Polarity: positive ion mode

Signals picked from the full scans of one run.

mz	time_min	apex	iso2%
438.383	15.35	9.1e1	-
490.437	15.35	8.5e1	-
498.398	15.35	8.1e1	-
554.450	15.35	7.7e1	-
453.412	15.35	7.3e1	-
616.471	15.35	5.9e1	-
571.201	15.35	5.2e1	-
286.908	15.35	4.5e1	-
492.453	15.36	1.4e2	-
223.989	15.36	8.5e1	-
622.622	15.36	7.9e1	-
624.639	15.36	7.3e1	-
465.414	15.36	6.8e1	-
593.572	15.36	6.3e1	-
581.582	15.36	6.1e1	-
603.558	15.36	5.8e1	-
607.602	15.36	5.8e1	-
397.335	15.36	5.6e1	-
351.271	15.36	5.2e1	-
431.336	15.36	4.8e1	-
790.601	15.36	4.4e1	-
644.482	15.36	4.3e1	-
561.515	15.36	7.2e1	-
560.137	15.36	7.1e1	-
577.553	15.36	6.6e1	-
503.428	15.36	4.9e1	-
568.472	15.36	4.9e1	-
554.565	15.37	8.8e1	-
487.385	15.37	6.8e1	-
585.502	15.37	6.1e1	-
557.478	15.37	5.7e1	-
561.130	15.37	5.1e1	-
556.452	15.38	1.1e2	-
628.532	15.38	1.1e2	-
584.489	15.38	1.1e2	-
535.502	15.38	9.9e1	-
533.480	15.38	8.7e1	-
456.449	15.38	8.3e1	-
487.377	15.38	7.3e1	-
650.650	15.38	7.0e1	-
